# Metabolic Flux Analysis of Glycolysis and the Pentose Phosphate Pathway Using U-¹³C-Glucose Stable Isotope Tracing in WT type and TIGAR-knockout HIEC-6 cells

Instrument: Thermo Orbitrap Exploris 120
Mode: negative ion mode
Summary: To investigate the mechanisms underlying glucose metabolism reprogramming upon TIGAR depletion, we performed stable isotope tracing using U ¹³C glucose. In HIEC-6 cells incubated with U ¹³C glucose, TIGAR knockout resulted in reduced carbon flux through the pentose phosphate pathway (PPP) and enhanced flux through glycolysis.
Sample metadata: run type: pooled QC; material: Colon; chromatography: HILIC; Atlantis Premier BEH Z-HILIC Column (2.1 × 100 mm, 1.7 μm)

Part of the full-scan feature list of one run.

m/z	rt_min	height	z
508.0008	4.46	8.6e4	-
758.0141	4.46	8.3e4	1
425.9978	4.46	8.2e4	-
676.0112	4.46	7.8e4	1
661.0001	4.46	6.9e4	1
757.0148	4.46	6.7e4	-
711.9996	4.46	6.5e4	-
524.0331	4.46	6.5e4	-
675.0116	4.46	6.4e4	-
863.9779	4.46	6.4e4	-
578.9966	4.46	6.2e4	-
727.0104	4.46	6.0e4	-
956.9907	4.46	5.0e4	1
839.0236	4.46	4.8e4	-
944.9849	4.46	4.8e4	-
769.9830	4.46	4.6e4	-
442.0292	4.46	4.4e4	-
629.9966	4.46	4.3e4	-
1038.9945	4.46	4.0e4	-
891.0154	4.46	4.0e4	-
729.9656	4.46	3.9e4	-
687.9810	4.46	3.8e4	-
413.9925	4.46	3.3e4	-
414.9905	4.46	2.9e4	-
678.0680	4.47	1.6e5	-
745.0604	4.47	1.6e5	-
866.0353	4.47	1.4e5	-
702.0299	4.47	1.4e5	-
596.0650	4.47	1.3e5	-
948.0386	4.47	1.1e5	-
760.0708	4.47	1.1e5	-
605.0158	4.47	1.1e5	-
799.0442	4.47	9.1e4	-
511.0063	4.47	8.4e4	-
773.0256	4.47	6.9e4	-
691.0230	4.47	6.8e4	-
512.0047	4.47	6.4e4	-
772.0270	4.47	6.3e4	-
690.0232	4.47	6.3e4	-
594.0078	4.47	6.2e4	1
620.0282	4.47	5.9e4	-
593.0091	4.47	5.9e4	-
809.0145	4.47	5.4e4	-
621.0475	4.47	4.4e4	-
513.0027	4.47	3.7e4	-
895.0603	4.47	2.6e4	-
460.1673	4.47	6.2e4	-
422.1777	4.47	3.0e4	-
813.0570	4.47	2.5e4	-
783.0367	4.47	2.4e4	-
510.0669	4.48	1.5e5	-
570.0881	4.48	1.3e5	-
592.0699	4.48	1.2e5	-
652.0908	4.48	1.1e5	-
488.0853	4.48	1.0e5	-
734.0943	4.48	8.6e4	-
773.0683	4.48	7.6e4	-
820.1416	4.48	7.5e4	-
585.1003	4.48	7.2e4	-
406.0818	4.48	7.2e4	-
607.0810	4.48	6.7e4	-
844.1048	4.48	6.1e4	-
859.1173	4.48	4.5e4	-
405.1423	4.48	4.4e4	-
698.0351	4.48	4.3e4	-
784.0829	4.48	3.9e4	-
522.0220	4.48	2.2e4	-
656.1358	4.49	1.3e5	-
574.1329	4.49	1.2e5	-
742.1837	4.49	1.1e5	1
738.1391	4.49	1.0e5	1
824.1865	4.49	9.8e4	-
596.1145	4.49	8.6e4	-
492.1299	4.49	7.6e4	-
678.1174	4.49	7.5e4	-
514.1117	4.49	7.4e4	-
906.1899	4.49	6.7e4	-
764.1651	4.49	5.9e4	1
930.1556	4.49	5.5e4	-
1016.2013	4.49	4.9e4	-
992.2368	4.49	4.3e4	-
421.1370	4.49	4.2e4	-
413.0937	4.49	4.1e4	-
1012.1577	4.49	4.0e4	-
682.1619	4.49	3.9e4	-
921.1969	4.49	2.6e4	-
836.1466	4.49	2.6e4	-
660.1808	4.50	7.8e4	-
910.2337	4.50	5.7e4	-
757.2386	4.50	4.7e4	-
828.2313	4.50	4.6e4	-
589.1880	4.50	4.5e4	-
1007.2447	4.50	4.4e4	2
1003.2506	4.50	3.5e4	1
661.1415	4.50	2.6e4	-
754.1437	4.50	2.5e4	-
875.2245	4.51	1.6e5	1
829.2255	4.51	1.6e5	-
997.2749	4.51	1.6e5	-
1007.3051	4.51	1.4e5	1
516.0994	4.51	1.2e5	1
1001.2889	4.51	1.2e5	1
833.2408	4.51	1.1e5	-
1043.2753	4.51	1.0e5	1
515.1007	4.51	9.4e4	-
665.1900	4.51	9.2e4	-
912.2240	4.51	8.7e4	1
911.2298	4.51	8.4e4	-
852.2017	4.51	7.5e4	1
915.2412	4.51	7.5e4	1
957.2308	4.51	5.8e4	1
789.1764	4.51	5.8e4	1
994.2276	4.51	5.7e4	1
683.1542	4.51	5.4e4	-
1020.2546	4.51	3.9e4	-
597.1054	4.51	3.7e4	-
541.1200	4.51	3.4e4	-
734.1914	4.51	3.2e4	-
874.1835	4.51	3.2e4	-
769.1742	4.51	3.1e4	-
1048.2575	4.51	2.4e4	-
921.2503	4.51	1.5e5	1
539.1223	4.51	1.1e5	-
684.1508	4.51	1.0e5	1
525.1270	4.51	7.3e4	-
747.1921	4.51	7.3e4	-
538.0814	4.51	6.6e4	1
706.1326	4.51	5.2e4	1
993.2312	4.51	5.1e4	-
934.2045	4.51	4.8e4	1
825.1836	4.51	4.8e4	-
598.1034	4.51	4.7e4	1
826.1779	4.51	4.5e4	1
579.1406	4.51	4.0e4	-
601.1232	4.51	4.0e4	-
959.2140	4.51	3.8e4	-
693.1806	4.51	3.6e4	-
791.1550	4.51	3.3e4	-
1036.2313	4.51	3.2e4	2
679.1094	4.51	3.1e4	-
576.1215	4.51	3.0e4	1
851.2081	4.51	3.0e4	-
575.1233	4.51	2.9e4	-
537.0823	4.51	2.8e4	-
789.1328	4.51	2.7e4	-
657.1269	4.51	2.7e4	1
623.1010	4.51	2.6e4	-
497.1373	4.51	2.6e4	-
430.0515	4.51	2.2e4	-
937.2233	4.51	2.2e4	-
417.0977	4.52	1.6e5	1
1005.2345	4.52	1.5e5	1
835.2014	4.52	1.3e5	1
452.0333	4.52	7.3e4	-
621.1252	4.52	6.0e4	-
923.2293	4.52	5.7e4	1
620.0846	4.52	5.7e4	1
848.1528	4.52	4.7e4	-
478.1226	4.52	4.4e4	-
837.1810	4.52	4.2e4	-
908.1798	4.52	3.8e4	1
451.0354	4.52	3.8e4	-
680.1060	4.52	3.7e4	1
775.1817	4.52	3.1e4	-
907.1877	4.52	2.9e4	-
788.1340	4.52	2.8e4	-
429.0532	4.52	2.4e4	-
687.1712	4.52	2.3e4	-
511.0555	4.52	2.1e4	-
749.1542	4.53	1.5e5	1
439.0795	4.53	1.3e5	1
891.1780	4.53	1.2e5	1
919.1856	4.53	1.2e5	1
1001.1893	4.53	1.1e5	1
977.2261	4.53	1.1e5	1
607.1302	4.53	5.7e4	1
831.1577	4.53	5.6e4	-
917.2035	4.53	5.0e4	-
689.1342	4.53	4.8e4	-
941.1683	4.53	4.2e4	1
702.0868	4.53	3.7e4	1
703.1284	4.53	3.6e4	-
593.0599	4.53	3.3e4	-
990.1819	4.53	3.3e4	-
871.1808	4.53	3.3e4	-
751.1308	4.53	3.2e4	-
761.1137	4.53	3.2e4	-
1023.1704	4.53	3.0e4	-
1027.2176	4.53	3.0e4	-
931.1620	4.53	2.8e4	-
533.0385	4.53	2.6e4	-
743.1425	4.53	2.5e4	-
870.1349	4.53	2.5e4	-
859.1645	4.53	2.5e4	-
989.1833	4.53	2.4e4	-
763.1080	4.53	2.4e4	-
785.1312	4.53	2.4e4	-
847.1603	4.53	2.1e4	-
805.1306	4.54	1.3e5	1
915.1407	4.54	1.2e5	1
